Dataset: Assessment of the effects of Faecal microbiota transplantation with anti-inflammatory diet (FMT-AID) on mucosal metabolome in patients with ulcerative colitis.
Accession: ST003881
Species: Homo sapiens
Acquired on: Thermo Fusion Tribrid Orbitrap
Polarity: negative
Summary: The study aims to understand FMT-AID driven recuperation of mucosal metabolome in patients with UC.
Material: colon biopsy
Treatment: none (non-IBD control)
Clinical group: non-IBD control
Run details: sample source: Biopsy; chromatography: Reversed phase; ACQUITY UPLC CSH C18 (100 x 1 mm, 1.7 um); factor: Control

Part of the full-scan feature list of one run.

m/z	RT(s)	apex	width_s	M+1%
275.104	486	1.6e4	7	-
186.056	488	2.7e4	14	-
145.050	488	2.6e4	71	-
244.119	488	2.6e4	12	-
245.103	488	1.4e4	12	-
227.092	490	9.6e4	9	-
168.030	490	8.3e4	12	-
384.047	490	6.1e4	5	-
229.108	490	2.3e4	40	-
462.192	490	2.2e4	10	-
279.968	491	8.9e4	7	-
197.082	491	4.6e4	7	-
175.097	491	4.4e4	10	-
245.151	491	3.6e4	7	-
772.338	491	3.3e4	19	38
108.022	491	1.8e4	23	-
336.018	491	1.5e4	10	-
177.055	491	1.5e4	16	-
217.108	493	9.0e4	9	-
304.080	493	4.1e4	12	-
341.172	493	3.4e4	7	-
120.012	493	2.8e4	9	-
333.111	495	7.3e4	10	13
659.787	495	6.7e4	5	68
220.098	495	3.8e4	10	-
237.077	495	3.2e4	10	-
424.155	495	2.5e4	9	-
181.050	495	1.4e4	24	-
127.076	497	1.3e5	17	6
487.241	497	7.6e4	7	-
392.183	497	6.4e4	9	-
398.106	497	6.4e4	7	-
303.139	497	5.5e4	7	-
239.054	497	2.9e4	17	-
270.992	497	1.9e4	10	-
360.130	497	1.8e4	9	-
173.082	498	2.3e5	9	-
297.134	498	7.8e4	10	16
828.401	498	7.7e4	10	41
166.998	498	6.7e4	136	-
299.994	498	2.2e4	7	-
235.995	498	2.0e4	10	-
198.041	498	1.6e4	17	-
91.005	498	1.6e4	63	-
467.124	498	1.4e4	7	-
361.151	498	1.3e4	21	-
157.087	500	4.7e4	33	-
528.711	500	3.6e4	44	57
210.041	500	2.0e4	134	-
317.114	502	6.0e4	12	-
238.072	502	4.1e4	10	-
221.082	502	2.7e4	5	-
189.113	504	1.6e5	12	-
194.906	504	5.7e4	158	-
520.133	504	2.3e4	117	-
319.130	504	1.5e4	7	-
257.102	504	1.3e4	24	-
432.181	505	1.4e5	10	17
231.124	505	8.6e4	10	-
146.923	505	5.4e4	16	-
478.294	505	3.8e4	77	29
286.112	505	3.2e4	9	-
452.279	505	1.8e4	85	-
199.007	505	1.4e4	96	-
150.002	507	2.9e5	7	-
261.038	507	1.1e5	7	-
329.024	507	2.8e4	73	-
354.204	507	2.0e4	9	-
547.208	507	1.7e4	12	-
149.061	507	1.6e4	7	-
167.108	507	1.5e4	50	-
278.028	507	1.4e4	7	-
352.058	509	1.6e5	7	-
277.067	509	9.0e4	5	-
125.097	509	8.2e4	7	-
400.191	509	6.2e4	9	-
270.020	509	5.6e4	5	-
376.134	509	2.3e4	7	-
153.092	509	1.4e4	7	-
118.041	509	1.3e4	37	-
243.124	510	9.8e4	10	-
183.005	510	5.8e4	21	-
515.219	510	3.8e4	9	-
237.113	510	3.7e4	7	-
171.102	512	2.7e5	7	-
241.073	512	1.5e5	7	-
229.997	512	8.3e4	5	-
337.123	512	8.2e4	10	16
255.114	512	2.6e4	10	-
102.933	512	2.5e4	198	-
213.074	514	7.0e4	7	-
381.107	514	5.4e4	7	-
245.139	514	4.9e4	7	-
146.923	514	4.6e4	9	-
211.097	514	4.6e4	10	-
228.010	514	2.7e4	7	-
203.129	514	2.5e4	17	-
375.166	514	2.0e4	10	-
291.146	514	1.9e4	23	-
259.119	514	1.8e4	49	-
